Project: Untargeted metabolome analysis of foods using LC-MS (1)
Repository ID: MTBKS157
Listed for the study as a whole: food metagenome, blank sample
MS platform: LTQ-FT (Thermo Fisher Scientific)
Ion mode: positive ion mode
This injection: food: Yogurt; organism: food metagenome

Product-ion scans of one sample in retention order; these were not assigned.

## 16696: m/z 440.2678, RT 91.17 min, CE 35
strong (>30%): 422.288
medium (5-30%): 151.099 199.125 225.185 279.298 281.174 285.067 339.074 353.277 365.317 389.996 391.277 404.305 405.189 421.177
weak (<5%): 215.044 423.216

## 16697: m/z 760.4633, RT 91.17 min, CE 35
strong (>30%): 743.277
medium (5-30%): 639.199
weak (<5%): 373.202 655.246

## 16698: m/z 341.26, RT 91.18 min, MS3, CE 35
strong (>30%): 120.976 233.299 251.350 323.353
medium (5-30%): 106.877 109.294 119.100 123.422 126.753 145.056 149.212 157.048 158.996 173.136 187.044 244.979 247.399 255.425 285.523 287.381 312.889

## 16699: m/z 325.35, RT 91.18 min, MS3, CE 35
strong (>30%): 307.314
medium (5-30%): 121.133 157.325 171.016 185.227 241.172 247.292 249.273 271.314 279.480 289.376 297.470
weak (<5%): 116.810 155.067

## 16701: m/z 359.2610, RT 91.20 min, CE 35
strong (>30%): 341.255
medium (5-30%): 247.275 251.220

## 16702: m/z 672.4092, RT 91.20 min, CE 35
strong (>30%): 655.151
medium (5-30%): 253.125 653.778

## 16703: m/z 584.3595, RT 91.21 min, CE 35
strong (>30%): 567.272
medium (5-30%): 463.185

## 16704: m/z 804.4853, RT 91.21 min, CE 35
strong (>30%): 683.343 787.456
medium (5-30%): 250.974 253.069 264.963 353.172 365.155 373.157 445.144 463.156 636.396 655.531 681.106 686.322 700.461 741.823 783.487 785.791
weak (<5%): 507.444 611.259 743.563

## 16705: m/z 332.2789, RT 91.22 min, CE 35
strong (>30%): 168.914 279.225 300.681 314.305 315.070
medium (5-30%): 98.931 135.169 174.086 183.062 186.807 243.039 296.818 302.301
weak (<5%): 236.969

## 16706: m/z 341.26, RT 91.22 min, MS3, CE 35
strong (>30%): 159.065 187.064 233.336 247.123 251.317 323.265
medium (5-30%): 104.248 106.939 121.021 135.022 151.213 173.076 191.071 215.225 229.102 245.182 257.161 259.058 271.219 313.089
weak (<5%): 109.034 161.060 163.167 184.867

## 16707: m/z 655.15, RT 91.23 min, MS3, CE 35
strong (>30%): 225.095 401.181 507.375 551.437 636.469
medium (5-30%): 235.007 309.159 373.140 419.453 463.141

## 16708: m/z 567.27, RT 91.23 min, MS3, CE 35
strong (>30%): 463.269
medium (5-30%): 207.213 225.872 419.310
weak (<5%): 359.155 375.337

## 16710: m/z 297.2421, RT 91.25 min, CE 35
strong (>30%): 279.212
medium (5-30%): 197.026 239.126 261.288
weak (<5%): 122.967 221.071

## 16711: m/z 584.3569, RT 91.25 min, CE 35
strong (>30%): 567.205
medium (5-30%): 463.190

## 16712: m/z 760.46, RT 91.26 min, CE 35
strong (>30%): 743.228
medium (5-30%): 639.152
weak (<5%): 373.453 447.034 743.948

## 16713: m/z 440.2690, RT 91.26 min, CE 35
strong (>30%): 339.184 353.329 422.471
medium (5-30%): 154.015 175.187 183.069 194.771 221.123 238.865 245.257 277.301 345.907 363.930 386.740 393.706 405.064 420.990

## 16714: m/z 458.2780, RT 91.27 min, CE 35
strong (>30%): 206.955 239.280 292.249 301.071 370.396 391.372 408.044 409.188 412.359 417.279 421.478 422.320 439.951 440.720
medium (5-30%): 136.981 231.219 252.098 414.106 415.221 443.945

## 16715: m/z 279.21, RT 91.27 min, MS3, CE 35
strong (>30%): 168.885 221.151 243.335 261.335
medium (5-30%): 96.829 99.171 108.990 123.061 134.966 140.802 151.100 154.731 161.164 177.032 183.265 193.294 197.280 203.289 205.517 223.168 237.219
weak (<5%): 219.508 233.167

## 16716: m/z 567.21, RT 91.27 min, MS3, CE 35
strong (>30%): 463.256
medium (5-30%): 359.170 373.168

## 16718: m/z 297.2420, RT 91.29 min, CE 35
strong (>30%): 279.209
medium (5-30%): 197.076 221.120 239.176
weak (<5%): 261.166

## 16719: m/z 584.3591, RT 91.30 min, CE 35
strong (>30%): 567.145
medium (5-30%): 463.297

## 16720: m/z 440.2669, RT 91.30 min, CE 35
strong (>30%): 422.288
medium (5-30%): 157.153 171.933 198.952 209.167 213.189 268.892 271.040 277.224 281.274 303.284 331.010 336.392 339.166 351.111 353.346 357.313 369.818 379.461 380.298 384.167 386.670 388.765 394.049 396.416 398.427 399.260 404.720
weak (<5%): 146.891 171.195 172.793 265.301 346.215

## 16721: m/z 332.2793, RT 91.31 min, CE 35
strong (>30%): 220.951 279.184 296.182 297.024 314.301 314.946
medium (5-30%): 121.146 137.034 151.061 169.084 190.917 215.134 219.266 223.163 237.006 247.047 265.041 272.285 290.718 298.080 301.183
weak (<5%): 195.790

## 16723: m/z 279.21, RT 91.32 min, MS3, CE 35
strong (>30%): 221.170 243.291 261.279
medium (5-30%): 95.019 96.994 106.977 108.937 121.065 137.004 145.066 146.939 149.113 151.072 158.823 169.022 179.131 183.054 197.065 203.240 207.236 223.411 233.173 237.307 270.043
weak (<5%): 132.877 205.156

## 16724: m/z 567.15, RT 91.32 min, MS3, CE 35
strong (>30%): 463.324
medium (5-30%): 359.274 373.303 462.722
weak (<5%): 269.183

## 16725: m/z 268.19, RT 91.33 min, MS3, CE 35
strong (>30%): 212.013

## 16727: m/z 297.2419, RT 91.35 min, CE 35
strong (>30%): 279.167
medium (5-30%): 197.114 221.195 237.248 239.196 261.265

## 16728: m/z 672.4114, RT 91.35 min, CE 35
strong (>30%): 655.382
medium (5-30%): 463.151 551.192 567.314 654.651

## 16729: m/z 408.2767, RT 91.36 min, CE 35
strong (>30%): 273.293 279.143 337.298 352.669 359.299 373.359 390.162
medium (5-30%): 184.776 241.018 265.195 281.252 327.355 341.148 349.326 355.425 358.242 391.183

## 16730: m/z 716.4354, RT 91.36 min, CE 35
strong (>30%): 699.237
medium (5-30%): 595.223 681.419
weak (<5%): 549.406

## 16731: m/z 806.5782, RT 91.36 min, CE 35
strong (>30%): 262.775 591.298 637.515 788.775 789.612
medium (5-30%): 265.005 548.863 573.235 602.691 604.423 631.343 684.291

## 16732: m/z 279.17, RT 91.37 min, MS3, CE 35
strong (>30%): 95.109 109.020 168.992 221.042 237.124
medium (5-30%): 82.766 90.889 107.109 117.056 121.010 122.853 124.995 137.216 161.188 166.918 182.913 196.832 203.170 207.175 219.139 223.202 243.502 261.180
weak (<5%): 112.774 165.220 201.285

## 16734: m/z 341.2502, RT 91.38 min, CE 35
strong (>30%): 323.295

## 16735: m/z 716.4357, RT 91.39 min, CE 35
strong (>30%): 699.348
medium (5-30%): 373.275 595.216 698.728
weak (<5%): 403.917 417.294

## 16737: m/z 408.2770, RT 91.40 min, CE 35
strong (>30%): 155.008 157.167 174.982 325.993 367.359 391.251
medium (5-30%): 218.189 305.377 343.199 345.350 346.398 373.058

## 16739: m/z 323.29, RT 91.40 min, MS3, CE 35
strong (>30%): 169.020 183.135 305.330
medium (5-30%): 107.105 130.864 143.200 155.033 164.885 167.090 191.201 197.212 205.282 227.257 245.275 247.285 249.130 265.270 277.324 287.510 295.201
weak (<5%): 153.019 211.204 217.131

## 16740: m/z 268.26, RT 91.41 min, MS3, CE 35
strong (>30%): 212.062
medium (5-30%): 252.137
weak (<5%): 165.968

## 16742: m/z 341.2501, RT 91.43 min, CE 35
strong (>30%): 323.347
medium (5-30%): 169.044
weak (<5%): 134.991

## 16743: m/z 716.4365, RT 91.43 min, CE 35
strong (>30%): 699.290
medium (5-30%): 595.102
weak (<5%): 614.839

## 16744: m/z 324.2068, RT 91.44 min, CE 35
strong (>30%): 268.195
weak (<5%): 212.140
